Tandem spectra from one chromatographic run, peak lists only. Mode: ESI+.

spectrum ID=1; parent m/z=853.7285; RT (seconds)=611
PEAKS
	146.983:12
	184.074:11
	377.302:7
	549.488:6
	550.485:8
	575.500:8
	577.522:5
	597.484:7
	668.561:5
	723.533:8
	781.597:6
	782.599:9
	784.588:5
	791.553:9
	792.558:9
	794.595:8
	795.612:5
	850.624:9
	851.640:6
	853.729:100

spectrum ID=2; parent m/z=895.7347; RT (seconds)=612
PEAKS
	305.980:10
	306.985:5
	613.484:7
	633.595:5
	639.501:7
	768.585:7
	780.597:5
	827.700:8
	828.717:6
	893.713:12
	895.737:100

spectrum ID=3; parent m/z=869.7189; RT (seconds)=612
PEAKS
	146.980:6
	184.074:5
	226.950:8
	293.207:6
	305.983:25
	306.985:14
	319.226:10
	607.566:7
	613.478:9
	810.604:7
	867.706:14
	869.722:100

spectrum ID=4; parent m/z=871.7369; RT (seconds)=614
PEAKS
	146.983:7
	184.074:5
	293.207:11
	305.979:32
	306.981:5
	319.221:6
	577.510:6
	613.483:10
	614.485:6
	807.633:7
	868.513:12
	869.514:13
	869.720:100
	871.731:81

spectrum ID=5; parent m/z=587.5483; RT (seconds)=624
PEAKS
	558.021:5
	587.549:100

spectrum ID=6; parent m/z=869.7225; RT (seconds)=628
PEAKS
	184.071:5
	293.206:9
	305.980:21
	319.223:6
	615.495:6
	869.724:100

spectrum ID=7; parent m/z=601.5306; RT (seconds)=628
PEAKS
	557.504:4
	601.528:100

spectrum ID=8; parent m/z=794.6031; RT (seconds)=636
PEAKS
	86.098:5
	125.000:3
	146.981:44
	184.073:100
	185.075:10
	226.952:3
	522.352:3
	523.360:3
	589.557:17
	590.560:8
	591.562:6
	611.537:6
	612.539:4
	733.513:10
	734.520:5
	735.532:64
	736.539:29
	737.534:6
	738.541:3
	792.589:7
	794.606:65

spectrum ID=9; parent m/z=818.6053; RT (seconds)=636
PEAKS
	146.981:13
	184.073:100
	185.073:8
	635.548:8
	759.528:18
	760.523:8
	761.545:9
	815.681:6
	818.602:17

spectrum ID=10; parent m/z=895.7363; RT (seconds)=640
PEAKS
	264.268:5
	265.269:4
	282.280:3
	293.201:4
	305.980:10
	319.223:9
	549.542:3
	613.482:7
	615.495:3
	639.489:6
	827.717:8
	828.716:7
	893.722:10
	895.734:100

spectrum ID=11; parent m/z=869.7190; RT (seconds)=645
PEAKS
	295.227:4
	305.981:8
	319.229:7
	577.521:5
	613.477:9
	615.486:6
	810.601:10
	867.705:12
	869.719:100

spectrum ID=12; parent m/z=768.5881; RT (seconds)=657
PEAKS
	125.000:4
	146.980:13
	184.073:100
	185.078:9
	563.545:9
	585.521:4
	709.511:35
	710.518:11
	766.573:5
	768.591:30

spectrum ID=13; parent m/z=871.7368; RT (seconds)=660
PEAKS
	293.210:5
	319.222:9
	321.240:2
	575.504:5
	587.470:2
	599.503:2
	613.478:8
	614.481:4
	615.495:4
	618.510:2
	810.597:4
	868.703:7
	869.720:100
	871.734:83

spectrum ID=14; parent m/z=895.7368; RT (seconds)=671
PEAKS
	319.223:11
	613.467:6
	614.480:3
	639.492:8
	827.716:7
	828.701:6
	829.720:2
	893.716:7
	895.737:100

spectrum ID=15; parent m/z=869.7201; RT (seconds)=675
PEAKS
	293.206:5
	319.228:6
	321.239:4
	613.474:7
	614.482:6
	810.599:6
	867.701:10
	869.722:100

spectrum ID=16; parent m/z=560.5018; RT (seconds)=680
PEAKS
	559.129:5
	559.365:4
	559.516:24
	560.501:100

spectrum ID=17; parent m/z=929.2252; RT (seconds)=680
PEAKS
	281.052:2
	287.007:2
	299.061:2
	300.066:2
	355.070:5
	356.069:4
	357.067:3
	359.026:3
	372.104:2
	429.086:3
	430.093:2
	445.119:2
	794.594:2
	929.226:100

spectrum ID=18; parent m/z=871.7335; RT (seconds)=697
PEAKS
	295.227:5
	319.226:8
	321.237:3
	551.502:3
	589.482:4
	613.480:7
	615.494:3
	616.508:4
	810.605:3
	869.721:100
	871.736:70

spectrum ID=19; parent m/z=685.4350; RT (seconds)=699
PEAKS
	683.403:1
	685.436:100

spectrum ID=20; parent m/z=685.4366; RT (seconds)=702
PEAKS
	685.437:100

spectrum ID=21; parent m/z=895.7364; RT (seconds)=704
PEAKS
	293.204:4
	319.222:11
	613.486:6
	639.495:7
	640.506:3
	827.712:5
	828.712:6
	893.688:6
	895.735:100

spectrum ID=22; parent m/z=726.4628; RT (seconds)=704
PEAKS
	685.435:100
	686.440:50
	687.438:11

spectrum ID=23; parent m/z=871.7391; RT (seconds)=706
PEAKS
	293.210:6
	319.229:6
	589.476:5
	591.502:4
	613.481:7
	615.503:5
	868.719:4
	869.722:100
	871.737:97

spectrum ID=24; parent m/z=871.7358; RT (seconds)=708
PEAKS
	293.205:10
	319.220:7
	589.478:6
	613.481:13
	615.490:5
	869.724:100
	871.731:81

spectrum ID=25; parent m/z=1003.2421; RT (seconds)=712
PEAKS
	355.067:10
	356.071:6
	357.071:5
	359.032:7
	371.102:4
	372.100:6
	429.087:5
	446.125:4
	853.725:4
	1003.244:100

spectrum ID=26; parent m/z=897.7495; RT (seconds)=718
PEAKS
	319.224:10
	320.226:4
	613.481:7
	615.486:6
	616.493:3
	639.494:5
	827.713:7
	828.718:6
	894.725:5
	895.735:100
	897.748:57

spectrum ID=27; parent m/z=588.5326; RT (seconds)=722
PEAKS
	585.529:3
	588.534:100

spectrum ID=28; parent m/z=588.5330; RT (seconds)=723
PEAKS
	587.547:11
	588.533:100

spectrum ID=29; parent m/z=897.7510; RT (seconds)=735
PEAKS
	319.225:18
	321.238:14
	613.478:8
	615.496:6
	827.711:10
	828.707:5
	895.736:100
	897.748:89

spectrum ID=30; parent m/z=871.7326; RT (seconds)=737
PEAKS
	319.227:7
	613.477:15
	869.720:100
	871.732:80

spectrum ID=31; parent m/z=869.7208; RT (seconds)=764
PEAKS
	293.213:7
	587.463:5
	613.484:10
	614.488:6
	867.719:7
	869.721:100

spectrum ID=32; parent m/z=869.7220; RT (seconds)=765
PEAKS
	293.207:17
	321.240:6
	587.461:6
	613.477:9
	798.673:6
	867.690:6
	869.719:100

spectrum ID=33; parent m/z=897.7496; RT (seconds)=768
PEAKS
	293.208:9
	321.242:7
	577.519:5
	613.480:8
	615.490:7
	616.506:6
	641.514:8
	827.716:7
	894.737:5
	895.736:73
	897.747:100

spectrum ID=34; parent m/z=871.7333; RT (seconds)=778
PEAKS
	293.210:16
	319.222:5
	577.514:3
	587.464:3
	589.486:3
	613.474:6
	614.474:4
	615.494:9
	869.555:3
	869.720:100
	871.731:82

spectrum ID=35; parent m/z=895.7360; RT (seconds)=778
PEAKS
	293.209:6
	319.225:9
	321.241:5
	577.524:5
	613.480:10
	771.640:5
	893.715:7
	895.735:100

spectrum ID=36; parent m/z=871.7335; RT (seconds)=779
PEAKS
	293.211:11
	294.211:3
	295.230:3
	319.223:3
	577.520:6
	587.474:7
	589.478:5
	590.484:5
	599.496:5
	613.476:9
	614.477:5
	615.500:6
	616.499:3
	869.556:3
	869.721:100
	871.738:78

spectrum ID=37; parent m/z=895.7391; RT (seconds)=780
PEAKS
	293.211:9
	295.226:4
	319.224:5
	613.478:7
	615.494:8
	625.512:5
	895.738:100

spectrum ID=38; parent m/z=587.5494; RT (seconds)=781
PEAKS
	587.453:2
	587.547:100

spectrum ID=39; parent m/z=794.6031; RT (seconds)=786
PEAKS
	86.098:7
	125.001:3
	146.981:53
	164.990:2
	184.073:97
	185.076:18
	186.077:7
	307.302:3
	587.540:3
	589.555:23
	590.555:14
	591.559:5
	605.549:2
	606.551:3
	611.536:13
	612.546:5
	613.541:2
	733.512:11
	734.519:7
	735.528:100
	736.533:49
	737.533:12
	738.532:3
	751.518:3
	790.625:2
	791.628:6
	792.585:11
	794.603:81

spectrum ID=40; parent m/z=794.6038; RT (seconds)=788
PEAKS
	86.097:7
	125.000:3
	146.981:53
	164.008:3
	164.993:5
	184.073:100
	185.076:15
	186.077:8
	307.302:3
	589.556:27
	590.556:12
	591.541:3
	605.552:4
	606.554:4
	607.556:3
	611.533:15
	612.542:5
	613.519:3
	627.532:2
	733.515:13
	734.515:5
	735.529:91
	736.533:48
	737.533:13
	751.524:3
	791.631:3
	792.588:10
	794.601:81

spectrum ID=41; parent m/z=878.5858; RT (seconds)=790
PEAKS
	86.098:4
	146.981:34
	158.963:7
	200.953:34
	226.952:17
	268.938:3
	336.927:48
	362.923:4
	404.914:25
	472.902:23
	514.886:3
	540.889:15
	605.548:12
	606.558:4
	608.875:8
	624.565:3
	627.528:22
	628.541:8
	650.864:5
	748.565:4
	751.526:38
	752.530:17
	753.531:7
	807.633:8
	808.644:5
	810.596:100
	811.601:58
	812.607:15

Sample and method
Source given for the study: food metagenome
MS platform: maXis
Method: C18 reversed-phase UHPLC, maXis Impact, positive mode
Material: beef
Extract: ethanol
Project: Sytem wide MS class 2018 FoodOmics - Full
